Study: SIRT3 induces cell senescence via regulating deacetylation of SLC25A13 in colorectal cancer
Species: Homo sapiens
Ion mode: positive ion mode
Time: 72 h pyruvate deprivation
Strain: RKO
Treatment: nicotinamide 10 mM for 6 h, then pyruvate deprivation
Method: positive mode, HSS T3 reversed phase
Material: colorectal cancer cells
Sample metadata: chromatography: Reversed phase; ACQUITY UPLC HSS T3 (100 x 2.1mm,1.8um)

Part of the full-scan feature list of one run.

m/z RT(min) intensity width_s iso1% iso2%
780.4413 1.51 5.2e5 8 - -
664.5247 1.51 4.9e5 5 - -
474.6890 1.51 4.6e5 9 - -
666.5218 1.51 4.5e5 5 - -
460.7123 1.51 4.2e5 11 - -
690.5479 1.51 4.1e5 8 - -
566.5794 1.51 3.9e5 5 - -
679.1016 1.52 4.1e6 5 25 11
701.0833 1.52 2.0e6 5 25 -
456.7180 1.52 1.8e6 10 - -
488.6529 1.52 1.4e6 9 - -
723.0655 1.52 1.2e6 5 - -
492.6471 1.52 1.1e6 8 - -
433.0066 1.52 1.1e6 5 - -
454.7208 1.52 1.0e6 15 - -
548.6079 1.52 1.0e6 8 - -
434.7361 1.52 1.0e6 13 - -
260.8136 1.52 1.0e6 13 - -
207.9713 1.52 1.0e6 15 - -
514.6766 1.52 9.6e5 9 - -
458.7150 1.52 9.3e5 12 - -
516.6735 1.52 9.0e5 9 - -
799.0596 1.52 6.7e5 5 - -
422.0155 1.52 6.6e5 5 - -
214.8351 1.52 6.5e5 15 - -
486.6557 1.52 5.8e5 8 - -
334.7934 1.52 5.3e5 13 - -
310.9032 1.52 5.3e5 7 - -
386.7130 1.52 5.1e5 8 - -
821.0411 1.52 5.1e5 5 - -
781.0226 1.52 4.8e5 4 - -
576.6289 1.52 4.6e5 9 - -
786.4316 1.52 4.4e5 3 - -
777.0780 1.52 4.2e5 5 - -
330.0934 1.52 3.9e5 5 - -
308.0794 1.54 2.9e6 6 23 -
168.0761 1.54 1.7e6 15 - -
396.7625 1.54 1.0e6 16 - -
110.0712 1.54 9.7e5 10 - -
574.6314 1.54 7.3e5 9 - -
